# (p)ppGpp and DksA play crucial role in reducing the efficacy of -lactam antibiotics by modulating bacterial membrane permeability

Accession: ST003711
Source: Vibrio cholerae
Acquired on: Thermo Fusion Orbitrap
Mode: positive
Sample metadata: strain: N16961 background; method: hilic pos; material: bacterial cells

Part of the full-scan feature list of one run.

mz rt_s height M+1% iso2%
118.0652 68 1.1e5 - -
702.5357 68 1.0e5 - -
300.2897 68 1.0e5 - -
127.0390 68 1.0e5 - -
688.5198 68 9.2e4 - -
746.5618 68 9.0e4 - -
91.0544 68 7.9e4 - -
105.8996 68 7.4e4 - -
272.2584 70 4.4e5 - -
488.3007 70 2.1e5 24 -
422.3479 70 2.0e5 - -
244.2271 70 1.6e5 - -
387.3108 70 1.4e5 - -
316.2847 70 1.3e5 - -
263.0814 70 8.3e4 - -
473.2646 72 6.5e6 28 4
460.2692 72 1.9e6 29 4
311.2581 72 4.1e5 20 -
511.3028 72 3.4e5 29 -
493.2923 72 3.0e5 - -
506.2747 72 2.4e5 - -
238.0993 72 1.6e5 - -
448.2330 72 1.2e5 - -
339.2895 72 9.3e4 - -
485.2873 73 8.5e5 23 -
467.2768 73 7.2e5 23 -
483.2715 73 4.2e5 23 -
465.2612 73 3.0e5 24 -
523.2432 73 2.5e5 - -
449.2662 73 2.4e5 - -
313.2736 73 1.5e5 - -
521.2276 73 1.3e5 - -
447.2507 73 1.0e5 34 -
216.1958 73 8.8e4 - -
316.2119 75 6.4e5 - -
112.8958 75 1.7e5 - -
501.3532 75 1.5e5 27 -
716.5225 79 5.0e6 46 13
744.5540 79 3.1e5 44 -
730.5381 79 1.8e5 - -
690.5070 81 1.2e7 40 9
688.4915 81 5.6e6 42 -
290.2691 81 3.7e6 17 -
662.4756 81 2.3e6 38 -
485.3585 81 9.3e5 27 4
243.1830 81 8.4e5 25 -
664.4921 81 8.2e5 41 10
728.4628 81 4.2e5 38 8
344.3160 81 4.1e5 - -
660.4599 81 3.2e5 - -
726.4469 81 2.1e5 42 -
636.4601 81 1.8e5 36 -
399.3582 81 1.6e5 - -
706.5021 81 1.6e5 48 -
634.4442 81 1.5e5 - -
372.3473 81 1.4e5 26 -
704.4867 81 1.1e5 - -
732.5178 81 8.4e4 40 -
700.4312 81 8.2e4 - -
274.2742 82 3.5e7 17 1
302.3055 82 1.9e7 20 2
454.2930 82 1.2e7 23 3
452.2774 82 1.1e7 22 -
330.3368 82 1.1e7 22 2
480.3087 82 7.3e6 25 4
318.3004 82 6.3e6 19 2
346.3317 82 2.7e6 21 2
356.3524 82 2.5e6 24 -
426.2616 82 2.0e6 18 -
374.3629 82 1.9e6 24 -
358.3680 82 1.7e6 23 -
492.2487 82 5.1e5 23 -
490.2331 82 5.0e5 25 -
304.2483 82 3.6e5 22 -
518.2643 82 3.2e5 26 -
400.3786 82 2.8e5 - -
371.3269 82 2.7e5 - -
402.3943 82 2.7e5 - -
364.2611 82 2.3e5 - -
494.3241 82 2.3e5 - -
335.2541 82 2.0e5 - -
482.3244 82 2.0e5 - -
362.3266 82 1.9e5 20 -
337.1048 82 1.9e5 - -
521.3353 82 1.8e5 36 33
306.2639 82 1.8e5 23 -
316.3211 82 1.7e5 - -
424.2459 82 1.6e5 - -
288.2897 82 1.6e5 - -
288.2534 82 1.4e5 - -
436.2823 82 1.3e5 - -
672.4088 82 1.1e5 73 -
628.3825 82 1.0e5 81 -
464.2175 82 1.0e5 - -
334.2952 82 1.0e5 - -
520.3329 82 9.5e4 - -
650.3959 82 9.3e4 59 -
230.2479 82 8.9e4 - -
390.3578 82 8.6e4 - -
476.3067 82 8.4e4 - -
